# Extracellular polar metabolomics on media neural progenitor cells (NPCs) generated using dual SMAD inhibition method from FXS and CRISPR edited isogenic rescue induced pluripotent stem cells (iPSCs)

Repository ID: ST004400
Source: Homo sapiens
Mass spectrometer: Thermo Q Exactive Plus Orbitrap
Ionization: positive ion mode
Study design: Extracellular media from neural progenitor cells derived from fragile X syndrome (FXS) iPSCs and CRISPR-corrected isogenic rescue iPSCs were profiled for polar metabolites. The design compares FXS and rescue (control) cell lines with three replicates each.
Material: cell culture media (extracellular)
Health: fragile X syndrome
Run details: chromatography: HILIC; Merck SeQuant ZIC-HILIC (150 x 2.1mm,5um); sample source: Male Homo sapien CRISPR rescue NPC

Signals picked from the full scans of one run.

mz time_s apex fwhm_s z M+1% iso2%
312.212 758 2.5e5 68 - - -
298.197 758 2.3e5 30 - - -
249.067 758 5.6e4 33 - - -
383.217 758 4.5e4 39 - - -
272.185 758 4.3e4 9 - - -
172.112 758 3.8e4 10 - - -
209.149 760 1.8e5 118 - - -
294.202 760 1.6e5 71 - - -
231.181 760 7.5e4 52 - - -
91.054 761 1.0e5 13 - - -
255.155 761 8.2e4 29 - - -
239.160 761 6.7e4 48 - - -
94.045 761 5.9e4 14 - - -
181.133 761 5.2e4 19 - - -
103.087 761 4.8e4 9 - - -
112.039 761 4.7e4 14 - - -
124.112 761 4.6e4 25 - - -
95.086 761 4.5e4 9 - - -
141.102 763 5.3e5 30 - - -
481.016 763 8.6e4 32 - - -
203.223 763 7.2e4 91 - - -
133.133 763 4.4e4 13 - - -
197.092 764 5.7e4 39 - - -
197.008 764 5.3e4 29 - - -
178.072 764 4.3e4 20 - - -
452.880 766 5.2e4 17 - - -
174.001 766 5.1e4 10 - - -
87.044 766 3.8e4 13 - - -
180.102 767 7.9e4 117 - - -
192.102 768 2.3e5 36 - - -
150.077 768 1.2e5 13 - - -
91.055 768 1.1e5 24 - - -
212.105 768 6.5e4 6 - - -
375.937 768 6.2e4 17 - - -
184.097 768 4.8e4 13 - - -
155.982 768 3.9e4 19 - - -
119.086 770 1.2e5 257 - - -
101.060 770 4.8e4 19 - - -
130.123 770 4.3e4 16 - - -
215.158 770 4.2e4 13 - - -
132.149 771 1.4e5 163 - - -
128.953 771 7.9e4 23 - - -
129.074 771 7.8e4 40 - - -
142.123 771 6.5e4 169 - - -
181.031 771 5.7e4 23 - - -
157.108 773 1.4e5 9 - - -
118.091 773 8.7e4 29 - - -
365.207 773 5.1e4 25 - - -
197.128 773 4.9e4 20 - - -
87.056 773 4.3e4 16 - - -
164.070 773 4.3e4 14 - - -
83.061 776 3.7e5 170 - - -
237.081 776 1.2e5 32 - - -
175.134 776 1.2e5 27 - - -
133.079 776 6.1e4 17 - - -
100.112 777 4.6e5 10 - - -
247.176 777 1.6e5 22 - - -
129.139 777 1.3e5 173 - - -
150.077 777 1.2e5 6 - - -
240.112 777 8.3e4 19 - - -
439.275 777 6.1e4 9 - - -
238.114 779 4.3e5 30 - - -
175.143 779 2.7e5 11 - - -
175.094 779 1.7e5 16 - - -
239.149 779 1.6e5 53 - - -
175.194 779 1.1e5 20 - - -
219.082 780 2.7e5 30 - - -
371.199 780 2.6e5 19 - - -
292.186 780 2.3e5 65 - - -
393.181 780 1.3e5 24 - - -
180.074 780 6.4e4 17 - - -
105.045 780 6.0e4 43 - - -
201.134 780 5.8e4 19 - - -
326.228 780 5.6e4 45 - - -
248.112 780 5.4e4 22 - - -
171.153 780 4.8e4 13 - - -
147.092 780 4.8e4 7 - - -
191.186 781 2.1e5 78 - - -
254.092 781 2.1e5 27 - - -
393.194 781 1.3e5 16 - - -
545.311 781 7.6e4 11 - - -
213.074 781 6.9e4 23 - - -
248.196 781 6.6e4 104 - - -
368.196 781 6.1e4 14 - - -
122.096 781 4.7e4 33 - - -
147.068 781 4.1e4 13 - - -
157.108 783 3.8e5 23 - - -
391.052 783 2.0e5 33 - - -
292.197 783 1.8e5 20 - - -
221.140 783 9.6e4 9 - - -
182.129 783 8.2e4 14 - - -
117.139 783 6.8e4 30 - - -
206.024 783 6.2e4 10 - - -
169.134 783 6.2e4 7 - - -
565.164 783 6.0e4 13 - - -
140.126 783 4.1e4 33 - - -
253.096 784 1.0e5 30 - - -
387.177 784 7.6e4 11 - - -
133.101 784 5.5e4 69 - - -
213.094 784 5.3e4 68 - - -
128.090 784 5.0e4 7 - - -
179.090 786 1.7e5 23 - - -
175.046 786 1.2e5 13 - - -
235.098 786 7.2e4 13 - - -
143.118 786 7.0e4 176 - - -
172.112 786 5.1e4 42 - - -
266.207 786 5.1e4 26 - - -
131.129 787 3.1e5 35 - - -
175.129 787 2.9e5 27 - - -
175.136 787 2.0e5 14 - - -
118.134 787 1.2e5 82 - - -
313.075 787 1.1e5 23 - - -
198.104 787 8.7e4 23 - - -
118.082 787 8.3e4 30 - - -
89.073 787 7.1e4 319 - - -
167.129 787 6.0e4 9 - - -
198.080 787 5.9e4 9 - - -
200.092 787 5.8e4 10 - - -
210.113 787 5.7e4 32 - - -
272.185 787 4.0e4 14 - - -
204.087 787 3.8e4 7 - - -
87.044 787 3.8e4 9 - - -
127.087 789 4.4e5 14 - - -
175.087 789 7.1e4 20 - - -
97.029 789 6.3e4 61 - - -
160.116 789 4.5e4 7 - - -
175.140 790 1.6e5 19 - - -
159.096 790 1.2e5 23 - - -
156.102 790 6.1e4 150 - - -
215.103 790 5.1e4 26 - - -
143.039 791 3.8e5 92 - - -
174.160 791 1.2e5 52 - - -
509.022 791 9.5e4 27 - - -
144.048 791 5.3e4 22 - - -
237.163 791 5.1e4 65 - - -
146.137 791 4.1e4 9 - - -
239.106 793 3.8e5 6 - - -
269.211 793 5.0e4 22 - - -
179.081 794 5.0e4 58 - - -
164.107 794 4.9e4 27 - - -
250.176 794 4.6e4 68 - - -
116.082 794 4.3e4 19 - - -
83.086 794 4.2e4 16 - - -
154.108 796 1.6e5 19 - - -
250.051 796 5.8e4 16 - - -
197.128 796 4.0e4 14 - - -
249.101 796 3.2e4 13 - - -
229.166 797 3.0e5 32 - - -
132.089 797 4.6e4 9 - - -
121.076 797 4.4e4 6 - - -
148.144 797 4.3e4 12 - - -
127.087 799 5.1e5 14 - - -
126.102 799 2.3e5 6 - - -
122.060 799 4.4e4 32 - - -
167.093 799 4.0e4 13 - - -
96.958 800 4.7e4 27 - - -
116.118 800 4.4e4 14 - - -
201.160 800 4.2e4 13 - - -
378.900 800 4.0e4 10 - - -
147.068 800 3.9e4 13 - - -
231.181 802 5.6e4 95 - - -
173.176 802 3.3e4 17 - - -
133.079 803 5.3e4 14 - - -
112.039 803 4.8e4 61 - - -
148.108 803 4.7e4 52 - - -
184.097 803 4.5e4 10 - - -
160.116 803 3.9e4 9 - - -
149.096 803 3.7e4 9 - - -
197.008 804 6.9e4 120 - - -
117.139 804 5.4e4 17 - - -
209.139 804 3.9e4 12 - - -
206.102 806 3.3e4 12 - - -
210.112 807 5.2e4 113 - - -
105.115 807 3.3e4 10 - - -
313.175 809 4.9e4 42 - - -
100.040 809 3.1e4 10 - - -
126.102 810 2.5e5 13 - - -
97.029 810 4.4e4 12 - - -
279.101 810 3.7e4 17 - - -
122.086 812 4.5e4 22 - - -
145.049 812 4.4e4 10 - - -
157.028 812 3.9e4 16 - - -
132.089 812 3.8e4 12 - - -
127.087 813 4.9e5 13 - - -
150.077 813 1.4e5 36 - - -
128.953 813 1.2e5 117 - - -
118.082 815 7.8e4 20 - - -
208.165 815 4.0e4 35 - - -
365.206 816 4.4e4 27 - - -
146.137 816 4.1e4 13 - - -
122.096 816 4.0e4 30 - - -
75.094 816 3.9e4 48 - - -
70.066 817 5.3e5 6 - - -
88.073 817 1.0e5 42 - - -
212.084 817 4.7e4 25 - - -
142.134 817 4.4e4 29 - - -
192.098 817 4.2e4 22 - - -
240.142 819 4.4e4 13 - - -
193.122 819 3.7e4 9 - - -
109.101 819 3.6e4 12 - - -
249.101 819 3.2e4 14 - - -
184.097 820 3.4e4 25 - - -
168.102 822 5.2e4 42 - - -
324.216 822 3.8e4 20 - - -
164.082 823 3.9e4 38 - - -
127.087 825 5.1e5 14 - - -
162.112 825 4.5e5 6 - - -
195.113 825 2.8e5 6 - - -
113.090 825 2.6e5 6 - - -
247.176 825 1.9e5 6 - - -
177.102 825 1.7e5 6 - - -
250.051 825 1.2e5 6 - - -
250.093 825 1.2e5 7 - - -
118.082 825 1.1e5 16 - - -
212.139 825 1.1e5 36 - - -
91.055 825 1.1e5 16 - - -
182.129 825 9.8e4 22 - - -
128.082 825 9.2e4 66 - - -
179.118 825 8.6e4 27 - - -
206.140 825 8.3e4 39 - - -
192.113 825 7.7e4 19 - - -
197.128 825 7.7e4 30 - - -
178.134 825 6.8e4 127 - - -
154.097 825 5.9e4 117 - - -
162.102 825 5.8e4 27 - - -
191.081 825 5.8e4 85 - - -
121.076 825 5.7e4 74 - - -
180.044 825 5.7e4 61 - - -
142.050 825 5.7e4 72 - - -
141.121 825 5.6e4 124 - - -
279.101 825 5.3e4 9 - - -
158.117 825 5.2e4 48 - - -
172.169 825 4.6e4 29 - - -
147.149 825 4.1e4 30 - - -
183.079 826 7.5e4 132 - - -
375.013 826 4.4e4 13 - - -
133.079 826 4.0e4 9 - - -
163.144 826 3.9e4 52 - - -
177.095 828 4.0e4 25 - - -
95.086 828 3.9e4 10 - - -
122.077 829 4.3e4 54 - - -
164.107 829 3.3e4 19 - - -
400.243 829 3.0e4 13 - - -
268.117 830 5.3e4 19 - - -
160.116 830 4.0e4 7 - - -
140.997 830 3.5e4 23 - - -
250.994 830 3.0e4 13 - - -
91.054 833 8.1e4 9 - - -
123.051 833 5.0e4 13 - - -
170.117 833 4.3e4 38 - - -
171.076 835 4.5e4 9 - - -
338.908 835 3.5e4 14 - - -
96.958 836 4.3e4 20 - - -
105.106 839 7.7e4 28 - - -
268.118 839 5.3e4 33 - - -
212.105 839 4.3e4 7 - - -
125.060 839 3.8e4 10 - - -
100.040 839 3.4e4 16 - - -
155.982 841 6.0e4 59 - - -
193.122 841 4.5e4 33 - - -
136.067 841 4.3e4 6 - - -
278.995 841 3.8e4 25 - - -
154.122 841 3.7e4 14 - - -
225.144 841 3.6e4 14 - - -
398.264 841 3.1e4 13 - - -
161.071 842 3.8e4 33 - - -
203.102 842 3.0e4 23 - - -
91.054 843 1.1e5 10 - - -
133.101 843 4.6e4 62 - - -
248.196 843 4.3e4 9 - - -
192.098 843 3.2e4 19 - - -
137.984 845 4.7e4 97 - - -
157.028 845 3.5e4 17 - - -
88.073 848 1.0e5 46 - - -
152.107 848 3.7e4 22 - - -
167.093 848 3.5e4 39 - - -
279.101 848 3.3e4 6 - - -
81.070 848 3.2e4 7 - - -
156.042 849 1.2e5 14 - - -
174.149 849 3.4e4 13 - - -
74.098 851 1.6e5 9 - - -
119.086 851 1.2e5 84 - - -
181.031 851 8.8e4 121 - - -
123.060 851 5.4e4 27 - - -
122.060 851 4.3e4 19 - - -
173.201 851 3.8e4 10 - - -
255.155 852 4.2e4 36 - - -
316.950 852 4.0e4 9 - - -
277.061 854 6.9e4 49 - - -
148.108 854 4.8e4 133 - - -
471.912 854 3.8e4 14 - - -
97.084 854 3.2e4 25 - - -
375.996 854 3.0e4 7 - - -
91.054 855 9.7e4 14 - - -
370.981 855 4.5e4 36 - - -
178.035 855 4.3e4 124 - - -
250.176 855 3.8e4 17 - - -
163.075 855 3.7e4 19 - - -
147.055 855 3.3e4 9 - - -
313.175 857 3.7e4 14 - - -
360.149 858 4.6e4 29 - - -
128.107 858 4.5e4 100 - - -
185.165 858 3.1e4 13 - - -
83.086 859 4.1e4 39 - - -
122.086 859 4.1e4 22 - - -
180.113 859 3.1e4 17 - - -
179.118 861 4.1e4 16 - - -
205.086 861 3.6e4 36 - - -
157.028 861 3.4e4 49 - - -
118.082 862 7.9e4 35 - - -
95.086 862 5.5e4 33 - - -
150.091 862 4.9e4 35 - - -
71.069 862 4.1e4 16 - - -
150.027 862 3.9e4 14 - - -
198.112 862 3.5e4 12 - - -
91.054 864 8.1e4 9 - - -
208.133 864 4.6e4 78 - - -
122.096 864 4.6e4 45 - - -
186.076 864 4.4e4 51 - - -
158.117 864 4.0e4 14 - - -
175.108 864 3.8e4 9 - - -
132.113 864 3.4e4 13 - - -
150.077 865 1.4e5 65 - - -
103.087 865 5.3e4 107 - - -
206.102 865 3.5e4 13 - - -
186.112 867 4.6e4 71 - - -
84.012 867 3.7e4 13 - - -
184.097 867 3.5e4 32 - - -
239.160 867 3.4e4 9 - - -
273.959 867 2.9e4 10 - - -
105.106 868 7.0e4 33 - - -
123.060 868 5.4e4 12 - - -
152.107 868 4.6e4 29 - - -
268.118 868 4.3e4 12 - - -
163.144 871 3.9e4 25 - - -
160.116 871 3.7e4 46 - - -
192.098 871 3.4e4 16 - - -
71.061 871 3.0e4 14 - - -
145.108 872 4.9e4 30 - - -
315.958 872 4.3e4 14 - - -
164.128 872 2.8e4 13 - - -
118.082 874 7.7e4 35 - - -
156.065 874 3.3e4 23 - - -
180.138 874 3.2e4 16 - - -
91.054 875 9.4e4 12 - - -
213.094 875 3.8e4 52 - - -
313.175 875 3.8e4 14 - - -
162.102 875 3.8e4 27 - - -
487.890 877 6.3e4 179 - - -
393.935 877 5.5e4 120 - - -
216.087 877 3.3e4 17 - - -
251.160 878 8.8e4 168 - - -
147.084 878 4.2e4 20 - - -
360.149 878 4.2e4 9 - - -
164.107 878 3.8e4 19 - - -
155.982 880 5.1e4 68 - - -
365.206 880 4.7e4 20 - - -
122.077 880 4.2e4 13 - - -
163.075 880 4.2e4 10 - - -
278.995 880 4.0e4 22 - - -
179.081 881 4.7e4 45 - - -
175.108 881 4.4e4 14 - - -
471.912 881 3.7e4 10 - - -
170.117 883 4.1e4 45 - - -
429.278 883 3.6e4 27 - - -
118.082 884 7.1e4 14 - - -
140.997 885 4.5e4 52 - - -
146.137 885 3.6e4 16 - - -
315.958 885 3.4e4 32 - - -
148.087 887 3.6e4 13 - - -
179.118 887 3.5e4 19 - - -
184.097 887 3.4e4 13 - - -
268.118 888 5.2e4 22 - - -
117.139 888 4.9e4 54 - - -
122.086 888 4.7e4 25 - - -
134.071 888 3.5e4 30 - - -
96.958 890 4.8e4 38 - - -
191.081 890 4.5e4 49 - - -
89.055 890 3.2e4 16 - - -
189.160 891 6.4e4 41 - - -
115.050 891 4.7e4 39 - - -
212.104 891 4.5e4 19 - - -
277.061 891 4.2e4 17 - - -
81.070 891 3.7e4 7 - - -
206.102 891 3.6e4 22 - - -
150.077 893 1.1e5 16 - - -
123.059 893 5.9e4 52 - - -
171.138 893 3.9e4 12 - - -
118.083 894 7.4e4 14 - - -
316.950 894 4.5e4 14 - - -
167.093 897 3.4e4 14 - - -
221.074 898 3.3e4 13 - - -
268.118 900 5.0e4 14 - - -
75.094 900 4.7e4 91 - - -
142.134 900 4.3e4 51 - - -
163.075 901 4.3e4 17 - - -
149.096 901 3.6e4 7 - - -
91.054 904 9.7e4 16 - - -
160.116 904 5.5e4 71 - - -
216.087 904 3.4e4 20 - - -
